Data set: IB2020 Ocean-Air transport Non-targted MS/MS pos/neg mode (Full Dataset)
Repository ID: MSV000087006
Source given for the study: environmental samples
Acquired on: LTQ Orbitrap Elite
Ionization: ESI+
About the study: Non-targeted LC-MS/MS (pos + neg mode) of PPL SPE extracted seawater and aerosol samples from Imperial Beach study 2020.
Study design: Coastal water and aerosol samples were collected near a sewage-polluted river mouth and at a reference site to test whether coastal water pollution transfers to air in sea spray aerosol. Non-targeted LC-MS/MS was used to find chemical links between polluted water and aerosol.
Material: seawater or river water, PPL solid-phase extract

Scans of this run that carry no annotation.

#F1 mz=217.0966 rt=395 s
-----
157.100 (1)
159.091 (1)
171.116 (1)
175.086 (24)
189.090 (1)
189.126 (1)
199.074 (1)
203.081 (11)
217.097 (100)
-----

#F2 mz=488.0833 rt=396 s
-----
64.982 (1)
110.133 (1)
113.053 (1)
117.054 (1)
149.990 (1)
165.211 (1)
174.091 (1)
197.826 (1)
218.237 (1)
247.052 (2)
267.254 (1)
307.770 (1)
323.736 (1)
326.104 (1)
369.159 (1)
397.443 (1)
423.223 (1)
428.171 (1)
435.510 (1)
436.388 (1)
444.202 (1)
444.253 (1)
456.164 (2)
470.187 (2)
474.122 (1)
479.994 (1)
484.585 (1)
488.083 (100)
-----

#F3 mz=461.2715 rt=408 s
-----
135.079 (55)
145.100 (50)
149.095 (48)
175.110 (49)
241.120 (52)
295.131 (55)
323.125 (62)
323.161 (51)
337.140 (58)
337.177 (45)
341.135 (90)
351.155 (57)
355.149 (66)
355.188 (53)
365.172 (65)
369.131 (54)
383.144 (63)
383.183 (80)
389.247 (46)
401.152 (89)
401.201 (67)
411.178 (45)
415.208 (48)
417.185 (60)
425.190 (51)
429.146 (100)
443.162 (54)
443.209 (61)
-----

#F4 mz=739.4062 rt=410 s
-----
119.085 (4)
120.080 (4)
135.026 (4)
166.105 (5)
172.884 (4)
201.090 (5)
221.807 (5)
245.184 (5)
267.838 (5)
399.871 (5)
416.788 (4)
485.565 (5)
544.920 (5)
739.410 (100)
-----

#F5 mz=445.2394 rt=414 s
-----
445.182 (11)
445.237 (100)
-----

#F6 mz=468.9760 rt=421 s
-----
169.012 (5)
174.067 (11)
175.074 (5)
186.015 (2)
300.970 (1)
324.061 (1)
326.950 (1)
342.071 (1)
468.975 (100)
-----

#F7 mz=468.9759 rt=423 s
-----
169.012 (5)
174.066 (11)
175.074 (5)
186.015 (2)
300.970 (1)
324.061 (1)
326.949 (1)
327.047 (1)
342.071 (1)
468.975 (100)
-----

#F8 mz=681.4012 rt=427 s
-----
97.101 (4)
97.130 (5)
105.984 (4)
109.064 (6)
120.128 (6)
135.080 (8)
137.095 (6)
149.095 (5)
161.096 (6)
163.075 (8)
165.923 (5)
168.806 (6)
173.095 (6)
183.925 (5)
202.851 (5)
232.805 (6)
257.152 (5)
351.683 (9)
413.715 (5)
477.663 (5)
532.699 (5)
553.867 (5)
681.404 (100)
-----

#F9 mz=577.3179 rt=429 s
-----
109.064 (7)
117.879 (5)
143.857 (5)
149.095 (8)
151.075 (5)
153.053 (5)
155.069 (5)
163.073 (7)
189.090 (5)
201.090 (5)
213.127 (5)
213.826 (5)
217.084 (5)
223.131 (5)
225.090 (8)
229.118 (7)
300.763 (6)
318.136 (8)
319.138 (7)
325.145 (5)
436.656 (5)
467.162 (5)
515.224 (5)
533.220 (11)
541.216 (5)
545.205 (9)
559.263 (12)
577.320 (100)
-----

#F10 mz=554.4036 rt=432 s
-----
84.047 (5)
94.965 (5)
117.876 (6)
141.948 (5)
156.101 (10)
238.178 (7)
266.209 (7)
284.219 (5)
312.214 (31)
351.315 (5)
360.271 (6)
456.281 (6)
462.002 (5)
462.353 (11)
480.361 (15)
510.228 (6)
518.304 (12)
518.377 (32)
536.304 (12)
536.388 (55)
552.705 (6)
554.407 (100)
-----

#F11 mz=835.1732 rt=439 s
-----
128.077 (2)
153.015 (4)
156.102 (4)
161.072 (2)
171.026 (3)
171.895 (2)
283.041 (25)
297.056 (30)
301.051 (46)
321.988 (2)
331.278 (2)
413.066 (40)
414.071 (3)
427.082 (82)
428.086 (6)
431.077 (93)
432.080 (8)
543.093 (13)
557.108 (100)
558.109 (11)
561.102 (69)
562.101 (7)
573.097 (3)
687.134 (31)
688.134 (5)
691.132 (8)
692.123 (3)
835.169 (43)
-----

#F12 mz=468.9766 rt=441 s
-----
169.012 (5)
174.067 (11)
175.074 (4)
186.015 (1)
300.970 (1)
324.062 (1)
326.949 (1)
327.049 (1)
342.070 (1)
433.181 (1)
468.975 (100)
-----

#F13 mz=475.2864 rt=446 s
-----
443.167 (1)
475.284 (100)
-----

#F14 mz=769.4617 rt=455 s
-----
51.989 (2)
72.078 (2)
93.905 (2)
106.880 (2)
116.858 (2)
177.928 (2)
319.342 (2)
408.441 (2)
444.096 (2)
673.407 (2)
688.413 (2)
691.428 (11)
709.437 (52)
727.095 (2)
743.412 (2)
751.438 (4)
769.459 (100)
-----

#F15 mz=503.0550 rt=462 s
-----
55.924 (45)
72.933 (38)
89.059 (100)
95.048 (56)
121.100 (36)
133.085 (79)
137.059 (57)
145.100 (36)
149.095 (45)
155.068 (33)
163.074 (47)
175.110 (36)
177.090 (53)
181.121 (34)
183.116 (52)
187.111 (53)
219.134 (51)
231.134 (37)
249.069 (33)
271.130 (38)
286.740 (34)
309.145 (47)
337.178 (32)
443.158 (33)
459.192 (81)
471.158 (73)
471.196 (73)
484.295 (34)
-----

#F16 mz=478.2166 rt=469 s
-----
104.106 (1)
112.111 (100)
238.215 (9)
332.293 (5)
350.303 (48)
460.206 (1)
478.215 (26)
-----

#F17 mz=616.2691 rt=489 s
-----
89.059 (3)
133.085 (3)
135.116 (3)
144.101 (2)
153.126 (5)
177.111 (1)
185.152 (1)
197.152 (3)
236.148 (14)
470.345 (30)
488.355 (100)
616.265 (5)
-----

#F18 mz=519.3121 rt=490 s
-----
109.063 (4)
133.101 (3)
147.115 (4)
149.095 (4)
159.079 (4)
161.094 (3)
165.090 (3)
175.111 (3)
179.104 (3)
181.084 (3)
189.053 (3)
201.089 (3)
203.105 (3)
205.083 (3)
207.099 (3)
209.114 (3)
217.084 (3)
231.135 (3)
241.120 (3)
289.142 (3)
381.163 (3)
427.168 (3)
475.222 (3)
481.173 (3)
483.191 (5)
487.191 (7)
501.201 (3)
519.315 (100)
-----

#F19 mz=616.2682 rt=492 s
-----
59.049 (1)
117.091 (2)
144.102 (2)
236.148 (17)
452.334 (1)
470.345 (24)
488.355 (100)
616.260 (7)
-----

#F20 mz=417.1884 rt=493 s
-----
121.100 (4)
177.091 (3)
203.106 (3)
217.122 (3)
265.120 (3)
279.137 (3)
283.132 (4)
283.167 (3)
285.147 (4)
293.150 (4)
297.147 (4)
307.132 (3)
311.126 (3)
311.163 (4)
325.143 (5)
325.178 (4)
331.150 (4)
339.158 (4)
353.173 (3)
357.170 (5)
357.203 (3)
367.151 (3)
373.199 (4)
385.162 (6)
385.198 (4)
399.175 (5)
399.215 (3)
417.185 (100)
-----

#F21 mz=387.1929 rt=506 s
-----
83.049 (4)
101.059 (3)
175.015 (15)
227.046 (2)
231.077 (9)
245.115 (2)
267.136 (3)
275.067 (10)
281.152 (3)
295.131 (4)
295.167 (3)
299.163 (2)
309.147 (3)
309.183 (3)
313.142 (3)
313.178 (2)
323.198 (2)
327.120 (2)
327.157 (7)
327.193 (4)
331.129 (100)
341.207 (2)
343.186 (2)
355.152 (6)
355.188 (5)
369.166 (2)
369.203 (5)
369.240 (2)
-----

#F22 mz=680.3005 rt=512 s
-----
156.101 (51)
157.105 (5)
196.132 (11)
197.138 (5)
236.163 (5)
264.195 (7)
282.205 (23)
292.190 (7)
310.200 (42)
311.203 (10)
322.234 (7)
365.266 (4)
438.109 (6)
442.329 (4)
460.340 (11)
461.343 (4)
478.349 (19)
479.354 (7)
516.366 (35)
517.368 (15)
534.376 (100)
535.379 (42)
552.386 (48)
553.391 (25)
606.264 (9)
662.286 (17)
663.292 (9)
680.297 (48)
-----

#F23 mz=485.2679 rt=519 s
-----
71.085 (1)
85.100 (1)
95.085 (1)
109.100 (1)
121.067 (2)
139.015 (23)
177.030 (3)
195.041 (2)
201.034 (4)
211.205 (2)
213.051 (9)
229.215 (2)
285.241 (100)
286.244 (19)
405.238 (5)
406.239 (1)
-----

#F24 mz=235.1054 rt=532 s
-----
111.053 (21)
151.038 (56)
152.042 (3)
235.105 (100)
-----

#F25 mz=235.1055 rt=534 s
-----
111.053 (17)
151.038 (45)
152.042 (2)
235.105 (100)
-----

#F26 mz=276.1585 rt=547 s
-----
275.081 (1)
275.998 (5)
276.093 (22)
276.158 (100)
-----

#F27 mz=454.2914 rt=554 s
-----
229.094 (100)
-----

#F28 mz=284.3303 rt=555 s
-----
284.055 (2)
284.330 (100)
-----

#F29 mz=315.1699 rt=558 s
-----
114.961 (2)
115.967 (2)
116.973 (2)
153.101 (2)
154.108 (38)
155.111 (2)
170.085 (71)
171.088 (4)
181.086 (2)
186.164 (3)
216.156 (1)
283.113 (1)
315.169 (100)
-----

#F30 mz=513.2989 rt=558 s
-----
71.085 (1)
85.100 (1)
95.085 (1)
109.101 (1)
121.068 (2)
139.015 (25)
177.030 (3)
184.072 (2)
195.040 (2)
201.033 (3)
213.051 (10)
239.236 (1)
257.246 (1)
313.272 (100)
314.275 (17)
433.269 (4)
434.274 (1)
-----

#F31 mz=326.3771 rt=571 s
-----
266.160 (1)
326.376 (100)
-----

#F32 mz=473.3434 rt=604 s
-----
473.284 (17)
473.341 (100)
-----

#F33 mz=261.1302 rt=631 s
-----
260.057 (1)
261.069 (24)
261.129 (100)
261.179 (3)
261.219 (11)
-----

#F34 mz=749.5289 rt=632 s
-----
146.981 (5)
150.978 (2)
151.045 (3)
184.072 (6)
235.033 (11)
279.059 (36)
323.085 (60)
333.179 (2)
337.270 (10)
355.280 (26)
367.114 (9)
381.294 (6)
399.306 (70)
400.313 (4)
417.233 (3)
435.245 (8)
443.332 (65)
461.260 (5)
473.341 (7)
479.272 (14)
487.355 (4)
501.365 (4)
505.286 (2)
523.298 (9)
583.378 (18)
585.392 (10)
693.162 (2)
749.526 (100)
-----

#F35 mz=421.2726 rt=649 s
-----
69.068 (2)
95.082 (2)
133.089 (2)
133.104 (2)
156.035 (2)
157.104 (2)
173.098 (2)
185.134 (2)
209.135 (2)
221.134 (2)
225.129 (2)
227.199 (4)
229.160 (3)
249.128 (2)
251.144 (2)
263.144 (2)
265.159 (3)
267.175 (2)
277.159 (2)
283.169 (2)
319.204 (3)
323.199 (2)
341.264 (100)
365.209 (18)
389.243 (2)
403.259 (2)
403.299 (9)
407.993 (3)
-----

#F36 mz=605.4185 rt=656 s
-----
93.069 (3)
95.085 (2)
119.085 (4)
129.054 (3)
133.100 (4)
135.117 (3)
147.116 (3)
155.069 (3)
159.116 (3)
161.132 (4)
171.115 (3)
173.132 (4)
187.147 (2)
213.163 (4)
215.178 (4)
229.194 (3)
237.162 (3)
239.178 (5)
257.189 (7)
331.224 (3)
459.210 (5)
489.374 (3)
499.205 (3)
513.367 (3)
529.253 (3)
545.251 (100)
573.246 (24)
605.422 (17)
-----

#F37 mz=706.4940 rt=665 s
-----
54.000 (2)
56.971 (2)
65.911 (2)
89.059 (2)
124.059 (2)
149.964 (2)
168.025 (2)
235.036 (2)
279.059 (6)
283.262 (3)
355.281 (6)
356.284 (5)
371.738 (2)
374.337 (2)
399.307 (8)
400.310 (6)
425.179 (2)
439.201 (10)
495.263 (100)
520.603 (2)
525.225 (2)
551.325 (82)
586.977 (2)
607.387 (27)
619.390 (2)
661.652 (2)
706.501 (22)
-----

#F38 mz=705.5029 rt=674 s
-----
71.085 (2)
83.931 (2)
124.953 (2)
146.981 (6)
191.007 (3)
217.045 (1)
235.033 (12)
279.059 (36)
311.256 (2)
323.084 (4)
331.088 (1)
337.270 (7)
355.280 (62)
356.283 (1)
391.218 (4)
399.306 (69)
417.233 (4)
426.490 (1)
429.313 (2)
432.382 (1)
435.245 (22)
443.330 (4)
461.258 (5)
479.272 (11)
497.801 (2)
523.301 (6)
617.440 (2)
705.498 (100)
-----

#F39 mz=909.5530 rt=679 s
-----
61.918 (4)
74.987 (4)
117.053 (4)
122.966 (4)
123.859 (4)
224.764 (4)
285.242 (7)
347.091 (13)
349.102 (4)
365.099 (7)
383.139 (4)
405.130 (5)
412.976 (4)
469.275 (15)
519.286 (7)
558.005 (4)
561.848 (5)
573.073 (5)
631.327 (85)
668.221 (4)
681.342 (27)
747.482 (13)
774.422 (4)
883.935 (4)
909.550 (100)
-----

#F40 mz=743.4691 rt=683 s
-----
58.974 (4)
68.080 (3)
71.085 (5)
85.100 (4)
89.059 (14)
111.991 (4)
124.999 (4)
169.025 (8)
178.027 (4)
195.001 (8)
279.884 (4)
285.240 (7)
286.218 (4)
316.656 (4)
379.340 (4)
383.182 (100)
458.463 (4)
469.273 (44)
515.257 (17)
533.958 (4)
536.006 (4)
743.471 (54)
-----

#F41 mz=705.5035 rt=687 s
-----
70.104 (2)
87.866 (3)
129.128 (2)
146.980 (4)
162.935 (2)
187.952 (2)
189.772 (2)
191.007 (3)
191.909 (2)
235.033 (11)
279.059 (36)
302.703 (2)
311.252 (2)
323.083 (6)
337.270 (10)
355.280 (41)
373.206 (2)
399.306 (75)
417.232 (4)
429.311 (4)
435.245 (19)
439.755 (2)
443.332 (7)
457.345 (6)
461.256 (4)
479.273 (12)
523.291 (5)
705.497 (100)
-----

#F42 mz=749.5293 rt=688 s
-----
104.107 (3)
146.981 (2)
197.830 (2)
222.785 (2)
235.034 (10)
239.917 (2)
270.786 (2)
279.059 (35)
323.085 (50)
337.269 (6)
355.280 (22)
359.196 (2)
367.112 (7)
381.296 (5)
399.305 (58)
412.380 (2)
435.246 (6)
443.332 (58)
461.260 (3)
473.340 (7)
479.273 (14)
487.358 (2)
500.846 (2)
501.376 (7)
505.283 (4)
518.676 (2)
523.298 (7)
749.528 (100)
-----

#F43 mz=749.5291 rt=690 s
-----
90.048 (3)
96.089 (3)
96.096 (2)
104.106 (5)
143.978 (3)
146.981 (7)
235.033 (10)
279.059 (41)
323.084 (55)
337.269 (11)
355.279 (20)
367.109 (7)
381.294 (5)
385.178 (6)
399.306 (67)
417.229 (3)
435.247 (10)
443.332 (54)
461.255 (6)
465.392 (3)
473.341 (6)
479.270 (14)
501.368 (4)
505.283 (5)
523.293 (7)
581.680 (3)
595.962 (3)
749.526 (100)
-----

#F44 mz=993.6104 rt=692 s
-----
75.079 (2)
77.101 (2)
107.943 (2)
114.089 (2)
128.969 (2)
137.067 (2)
182.835 (2)
201.111 (2)
204.145 (2)
234.280 (2)
313.236 (11)
423.194 (2)
481.274 (19)
482.277 (4)
516.136 (2)
535.320 (16)
536.322 (4)
653.644 (2)
681.377 (14)
735.415 (5)
741.406 (2)
825.200 (2)
881.466 (4)
950.994 (2)
993.604 (100)
-----

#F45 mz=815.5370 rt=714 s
-----
51.015 (2)
66.963 (2)
89.059 (2)
129.155 (2)
320.916 (2)
329.684 (2)
342.217 (2)
351.251 (3)
381.789 (2)
433.303 (3)
528.940 (2)
589.471 (11)
604.068 (3)
754.122 (3)
815.533 (100)
-----

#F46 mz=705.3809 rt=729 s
-----
54.053 (4)
59.890 (3)
61.962 (3)
70.048 (4)
73.979 (4)
90.089 (4)
98.040 (3)
109.071 (4)
129.080 (3)
135.063 (4)
219.198 (4)
235.033 (6)
277.777 (3)
279.060 (16)
303.759 (4)
337.271 (6)
355.280 (35)
399.305 (43)
404.119 (4)
435.247 (10)
443.334 (5)
457.349 (4)
599.007 (4)
658.169 (4)
696.920 (4)
705.371 (100)
-----

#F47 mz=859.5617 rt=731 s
-----
63.960 (3)
75.947 (3)
87.966 (3)
93.005 (3)
128.836 (3)
135.086 (3)
140.050 (3)
155.010 (3)
158.127 (3)
182.835 (5)
376.182 (3)
425.335 (3)
436.868 (3)
583.248 (21)
585.221 (3)
603.206 (10)
635.948 (3)
721.858 (3)
859.560 (100)
-----

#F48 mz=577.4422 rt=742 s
-----
129.166 (1)
165.114 (1)
195.097 (4)
236.861 (1)
239.998 (1)
321.126 (1)
325.160 (12)
383.240 (4)
405.221 (18)
418.706 (1)
425.319 (2)
436.656 (1)
439.368 (1)
441.701 (1)
447.305 (7)
556.683 (1)
577.441 (100)
-----

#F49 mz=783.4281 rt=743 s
-----
270.984 (10)
273.178 (11)
288.994 (2)
329.025 (4)
453.278 (1)
555.217 (100)
556.220 (15)
783.424 (49)
-----

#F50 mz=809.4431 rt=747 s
-----
58.919 (1)
100.854 (2)
211.038 (1)
232.132 (1)
239.853 (1)
270.984 (16)
273.178 (5)
288.995 (2)
293.323 (1)
299.194 (7)
323.083 (4)
329.025 (9)
367.109 (2)
367.275 (2)
385.290 (2)
429.313 (4)
453.275 (2)
473.342 (5)
482.733 (1)
517.361 (3)
555.217 (100)
556.217 (4)
581.233 (54)
582.230 (2)
656.656 (2)
734.975 (1)
745.947 (1)
809.438 (71)
-----

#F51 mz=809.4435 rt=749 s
-----
51.937 (1)
88.045 (1)
93.106 (1)
129.914 (1)
139.952 (1)
162.931 (1)
230.991 (2)
270.984 (17)
273.178 (8)
288.994 (4)
299.193 (7)
323.085 (5)
329.024 (7)
367.111 (3)
429.318 (4)
453.275 (1)
473.340 (3)
507.887 (1)
517.368 (1)
552.128 (1)
555.217 (100)
556.218 (9)
581.233 (62)
582.229 (4)
586.823 (1)
794.158 (1)
809.439 (87)
-----
